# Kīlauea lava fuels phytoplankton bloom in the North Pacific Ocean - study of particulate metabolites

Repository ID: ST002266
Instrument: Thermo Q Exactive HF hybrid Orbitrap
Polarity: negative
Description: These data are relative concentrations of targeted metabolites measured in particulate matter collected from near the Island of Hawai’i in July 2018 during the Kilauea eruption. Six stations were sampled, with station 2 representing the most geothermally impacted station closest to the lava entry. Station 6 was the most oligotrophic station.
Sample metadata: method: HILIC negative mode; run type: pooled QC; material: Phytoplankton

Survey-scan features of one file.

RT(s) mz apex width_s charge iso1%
705 219.0509 1.4e6 11 1 12
706 61.0005 4.5e5 61 - -
707 123.9011 7.4e5 6 - -
709 60.9830 4.3e5 9 - -
711 115.0027 1.8e6 9 1 4
711 78.9177 1.5e6 17 - -
711 71.0127 6.4e5 10 - -
715 248.9735 2.5e7 207 - -
715 134.8937 5.2e6 4 - -
715 132.8669 1.9e6 8 - -
715 267.0726 1.7e6 4 - -
715 232.9247 1.6e6 4 - -
715 136.8907 1.5e6 4 - -
715 286.9125 1.2e6 4 - -
715 135.8939 5.0e5 6 - -
715 171.8310 4.9e5 4 - -
716 60.9829 5.3e5 5 - -
718 165.0187 1.9e6 10 1 8
718 121.0285 7.7e5 11 1 7
719 60.9830 5.4e5 8 - -
720 351.0416 2.7e6 12 1 12
720 346.0564 4.0e5 11 1 15
725 61.0006 5.5e5 35 - -
727 61.9871 1.8e6 86 - -
727 116.9275 5.9e5 17 - -
728 174.8892 4.1e5 8 - -
730 78.9177 1.7e6 28 - -
732 214.0484 6.5e5 10 - -
735 188.0560 5.2e5 9 - -
735 148.9611 4.9e5 39 - -
742 116.9275 6.9e5 34 - -
742 194.9055 4.1e5 32 - -
743 331.0465 4.3e5 7 - -
744 146.0450 1.6e7 8 1 5
744 128.0343 2.1e6 7 1 8
744 102.0549 2.0e6 7 1 5
744 315.0691 5.2e5 7 1 20
744 186.0254 4.9e5 9 - -
744 202.0031 4.8e5 8 - -
745 500.2032 7.2e5 6 - -
747 317.0552 4.4e6 6 1 10
748 335.0988 3.9e5 8 - -
749 389.1266 3.0e6 9 - -
749 433.0760 1.3e6 10 - -
749 435.0738 1.0e6 11 - -
749 391.1233 9.1e5 9 - -
749 388.1232 3.7e5 10 - -
750 353.1498 4.1e6 9 - -
750 352.1464 5.3e5 10 - -
752 106.0400 5.1e5 7 - -
758 132.0293 1.1e6 9 - -
758 60.9831 5.1e5 26 - -
760 78.9177 1.6e6 27 - -
760 61.0010 4.8e5 16 - -
764 106.0400 6.1e5 5 - -
769 60.9830 4.6e5 9 - -
771 106.0400 3.8e5 5 - -
771 132.9834 3.7e5 48 - -
777 60.9827 4.4e5 6 - -
778 346.8722 7.9e5 202 - -
780 78.9177 1.4e6 9 - -
782 77.0534 7.9e5 8 - -
783 121.0434 7.7e6 8 1 5
783 117.0183 1.6e6 8 - -
785 78.9177 1.4e6 63 - -
785 197.8076 1.1e6 5 - -
786 106.0400 1.1e6 4 - -
786 60.9832 4.7e5 10 - -
786 169.8333 3.7e5 56 - -
790 60.9828 4.9e5 10 - -
791 61.0005 5.7e5 40 - -
795 171.0154 6.6e5 9 - -
795 145.0134 4.9e5 9 - -
797 74.9926 1.4e6 123 - -
797 101.0233 3.9e5 12 - -
804 98.9657 5.3e5 6 - -
806 60.8695 3.7e5 8 - -
808 60.9830 6.4e5 16 - -
814 60.9831 4.8e5 10 - -
820 165.0187 9.5e5 8 1 9
823 133.0133 1.6e6 10 - -
826 60.9833 5.7e5 7 - -
828 60.9828 4.9e5 18 - -
834 106.0400 1.2e6 3 - -
836 125.8991 4.0e5 94 - -
840 348.8699 5.7e5 148 - -
845 106.0400 4.3e5 6 - -
847 132.9834 3.7e5 51 - -
848 148.9610 5.5e5 111 - -
848 61.1147 3.7e5 11 - -
851 60.9831 5.9e5 20 - -
855 60.9828 4.5e5 8 - -
859 90.9702 2.5e6 204 - -
859 74.9926 1.4e6 40 - -
859 106.0400 8.1e5 4 - -
862 103.9978 5.4e5 9 - -
862 149.0083 4.8e5 6 - -
862 171.9906 2.7e6 5 - -
863 60.9831 5.6e5 15 - -
863 61.1147 5.1e5 11 - -
864 339.9045 4.7e5 20 - -
865 216.9091 2.1e6 39 - -
865 60.8694 4.3e5 6 - -
866 97.9582 1.9e7 5 - -
866 96.9769 2.8e6 13 - -
866 140.9765 2.3e6 5 - -
866 95.9832 1.5e6 5 - -
866 283.2646 8.2e5 319 - -
866 96.9085 5.3e5 10 - -
866 213.0729 4.3e5 32 - -
867 79.9562 1.8e7 23 - -
867 195.9265 6.1e6 27 - -
867 97.2053 2.4e6 5 - -
867 96.7136 2.3e6 5 - -
867 292.8952 2.2e6 16 - -
867 111.9462 9.0e5 11 - -
867 560.8768 5.0e5 16 - -
868 96.9589 2.2e9 28 1 0
868 194.9270 3.9e8 28 1 0
868 314.8648 1.3e7 28 1 16
868 330.8423 1.2e7 29 - -
868 176.9163 5.4e6 28 - -
868 81.9519 1.5e6 18 - -
868 198.9186 8.1e5 26 - -
868 198.9270 5.5e5 34 - -
869 332.8377 1.7e6 25 - -
869 100.9589 9.0e5 24 - -
870 96.9412 2.6e6 15 - -
870 95.9511 9.3e5 14 - -
870 334.8349 5.4e5 17 - -
871 316.8610 3.5e6 28 - -
872 96.8699 5.1e5 24 - -
872 97.2002 4.0e5 7 - -
873 96.7186 4.4e5 12 - -
873 96.8880 8.3e5 7 - -
874 227.7532 6.8e5 21 - -
874 178.9122 6.4e5 22 - -
874 317.8612 5.3e5 19 - -
874 75.0076 4.0e5 7 - -
875 548.7464 5.3e5 23 - -
875 205.1595 4.0e5 402 - -
875 100.9541 3.7e5 16 - -
876 97.0471 6.5e5 13 - -
878 97.9583 1.4e7 18 - -
878 97.0300 6.7e5 14 - -
879 114.9351 5.2e5 36 - -
879 96.9218 3.7e5 13 - -
880 60.9832 5.3e5 10 - -
880 117.0183 4.6e5 46 - -
881 232.8744 1.4e6 45 - -
883 96.9414 1.8e6 16 - -
884 96.7137 1.7e6 13 - -
884 61.1147 4.4e5 14 - -
884 60.8694 4.0e5 13 - -
885 174.9367 1.8e6 45 - -
889 61.0011 4.8e5 5 - -
889 97.0092 5.2e5 30 - -
889 88.0028 3.8e5 33 - -
891 216.8967 1.5e6 47 1 20
891 96.7137 8.3e5 7 - -
891 254.8945 6.7e5 51 - -
892 236.8837 1.4e6 46 - -
892 115.0754 3.7e5 81 - -
895 61.0006 5.8e5 97 - -
899 60.0080 1.2e6 329 - -
899 60.9829 6.1e5 25 - -
899 61.9960 5.7e5 609 - -
899 125.8991 4.2e5 63 - -
901 96.9775 6.9e5 7 - -
902 123.9011 9.3e5 84 - -
903 61.0006 6.7e5 129 - -
904 136.9391 1.6e6 52 - -
904 152.9168 1.5e6 52 - -
906 60.9919 3.9e8 626 1 1
907 255.2332 1.0e6 360 - -
907 346.8722 5.5e5 34 - -
909 106.0399 5.6e5 12 - -
910 118.9410 5.2e5 31 - -
913 60.8694 3.7e5 10 - -
914 88.9869 5.5e5 11 - -
914 61.0013 4.1e5 9 - -
916 348.8699 4.0e5 36 - -
916 249.9768 4.0e5 115 - -
921 88.9869 7.7e5 17 - -
921 61.0169 4.7e5 12 - -
929 106.0400 8.4e5 5 - -
929 107.0352 3.8e5 12 - -
932 60.9829 6.5e5 9 - -
934 60.9830 5.8e5 6 - -
935 114.9352 4.0e5 94 - -
943 74.9926 1.1e6 46 - -
944 196.8850 2.7e6 28 - -
944 259.8397 1.5e6 15 - -
944 134.8937 1.4e6 69 - -
944 276.8425 5.0e5 24 - -
944 179.8820 4.4e5 25 - -
944 136.8908 4.0e5 66 - -
949 61.1146 3.7e5 9 - -
950 80.9640 6.1e5 33 - -
952 116.9275 4.5e6 70 - -
952 320.8281 1.9e6 16 - -
952 117.9277 5.3e5 69 - -
954 317.8283 1.3e6 16 - -
954 314.8295 1.1e6 17 - -
954 319.8285 8.4e5 15 - -
954 60.9830 5.9e5 28 - -
954 162.8927 4.0e5 17 - -
955 214.0707 2.5e6 616 - -
955 318.8272 1.4e6 17 - -
955 240.8708 1.1e6 18 - -
955 316.8274 8.5e5 17 - -
955 322.8307 7.4e5 16 - -
955 242.8733 4.1e5 18 - -
956 238.8701 7.3e5 18 - -
956 239.8713 4.7e5 15 - -
957 237.8713 7.5e5 18 - -
958 234.8722 6.8e5 21 - -
958 236.8705 4.1e5 21 - -
967 106.0400 1.4e6 6 - -
967 107.0352 4.7e5 8 - -
968 140.9821 5.1e5 10 - -
969 60.9829 4.9e5 4 - -
970 194.9055 1.4e6 45 - -
970 99.9246 3.7e5 74 - -
974 60.9830 5.5e5 6 - -
977 61.1146 3.9e5 25 - -
980 94.9795 1.3e6 59 - -
980 60.9831 6.1e5 9 - -
981 60.8695 3.9e5 7 - -
988 196.8850 7.2e5 5 - -
988 106.0400 6.7e5 11 - -
997 106.0400 9.4e5 4 - -
997 107.0352 3.8e5 5 - -
1000 61.0015 3.8e5 12 - -
1011 106.0400 6.8e5 4 - -
1011 60.9831 5.8e5 12 - -
1018 61.1146 3.7e5 7 - -
1019 60.9830 5.8e5 3 - -
1021 114.9352 4.1e5 8 - -
1023 123.9011 7.6e5 268 - -
1024 337.9065 7.4e5 469 - -
1025 61.0169 4.2e5 22 - -
1027 135.9442 9.0e5 79 - -
1028 94.9795 1.1e6 18 - -
1029 137.9397 4.3e5 89 - -
1034 61.1146 4.0e5 9 - -
1035 60.9831 5.5e5 8 - -
1038 99.9247 4.6e5 18 - -
1038 114.9330 4.0e5 13 - -
1039 116.9275 6.8e6 16 - -
1039 134.8937 1.2e6 14 - -
1039 136.8908 4.2e5 14 - -
1039 209.0089 4.1e5 10 - -
1040 194.9055 1.6e6 17 - -
1040 117.9277 7.7e5 15 - -
1048 60.9828 5.6e5 12 - -
1051 106.0400 7.0e5 6 - -
1051 61.0170 4.4e5 21 - -
1054 61.1147 4.3e5 14 - -
1054 60.8695 4.0e5 15 - -
1058 60.9831 5.6e5 17 - -
1059 106.0400 5.3e5 12 - -
1061 112.9362 4.2e5 10 - -
1071 61.1146 3.8e5 6 - -
1072 107.0352 4.4e5 6 - -
1075 94.9795 1.1e6 7 - -
1078 60.9829 5.4e5 5 - -
1078 61.1146 3.8e5 8 - -
1083 94.9795 1.1e6 23 - -
1087 106.0400 1.8e6 4 - -
1087 107.0352 8.7e5 4 - -
1087 132.0558 4.8e5 7 - -
1087 109.0397 4.6e5 5 - -
1093 60.9832 6.1e5 20 - -
1094 61.0011 4.9e5 6 - -
1099 60.0080 1.1e6 202 - -
1099 61.0006 6.8e5 131 - -
1104 60.9829 5.4e5 6 - -
1108 74.9926 1.4e6 269 - -
1108 61.1146 3.9e5 30 - -
1111 106.0400 7.6e5 6 - -
1114 60.8694 3.8e5 6 - -
1120 166.0537 3.9e5 386 - -
1121 106.0400 8.6e5 9 - -
1121 107.0352 4.8e5 4 - -
1127 61.0170 5.4e5 14 - -
1127 60.9671 3.9e5 8 - -
1130 109.0397 4.0e5 6 - -
1135 238.8918 1.2e6 12 - -
1135 61.1147 4.0e5 23 - -
1140 106.0400 9.0e5 6 - -
1140 114.9351 3.8e5 10 - -
1142 96.9590 1.9e7 4 - -
1142 116.9275 2.3e6 38 - -
1142 134.8937 1.2e6 4 - -
1142 98.9547 6.5e5 6 - -
1142 152.9168 5.2e5 4 - -
1149 106.0400 1.1e6 6 - -
1149 107.0352 5.6e5 6 - -
1150 61.1146 4.3e5 10 - -
1153 116.9275 8.6e5 22 - -
1154 114.9352 3.8e5 30 - -
1156 60.8694 3.9e5 9 - -
1157 60.9830 7.2e5 14 - -
1161 109.0397 4.1e5 5 - -
1164 60.9830 5.1e5 8 - -
1164 61.1146 3.9e5 13 - -
1165 106.0400 8.0e5 5 - -
1167 60.9831 6.2e5 20 - -
1175 107.0352 3.8e5 9 - -
1176 106.0400 7.5e5 9 - -
1177 61.0169 3.9e5 9 - -
1178 61.1147 4.4e5 29 - -
1178 60.8695 4.4e5 13 - -
1179 116.9275 9.4e5 80 - -
1185 106.0400 1.2e6 4 - -
1185 107.0352 5.1e5 5 - -
1185 83.0239 4.0e5 8 - -
1188 60.9830 6.2e5 48 - -
1191 90.9702 3.3e6 382 - -
1195 222.9298 4.3e5 141 - -
1196 60.8694 3.7e5 7 - -
1201 61.0169 4.9e5 10 - -
1204 61.1147 4.1e5 12 - -
1206 109.0396 4.9e5 4 - -
1207 148.9610 7.3e5 146 - -
1207 107.0352 4.7e5 5 - -
1208 61.0006 6.5e5 51 - -
1213 83.0239 6.1e5 6 - -
1213 107.0352 5.1e5 6 - -
1219 60.8695 3.9e5 14 - -
1221 106.0400 1.2e6 4 - -
1233 61.1146 4.2e5 11 - -
1234 61.0170 4.5e5 7 - -
1236 61.0006 6.9e5 66 - -
1238 74.9926 1.4e6 32 - -
1241 60.9831 6.0e5 12 - -
1243 61.1147 4.0e5 5 - -
1244 94.9795 1.1e6 107 - -
1248 61.1146 3.7e5 8 - -
1250 60.9830 6.0e5 10 - -
1251 60.8695 3.8e5 24 - -
1255 60.9675 3.7e5 5 - -
1264 60.9830 6.7e5 11 - -
1265 116.9275 8.0e5 46 - -
1271 107.0352 4.4e5 13 - -
1275 61.0170 5.3e5 15 - -
1278 61.1147 4.3e5 15 - -
1278 60.8695 4.1e5 16 - -
1283 60.9828 4.4e5 8 - -
1285 74.9926 1.3e6 41 - -
1286 60.9831 6.5e5 6 - -
1286 61.0168 4.1e5 7 - -
1288 61.0007 6.4e5 12 - -
1292 114.9353 4.2e5 5 - -
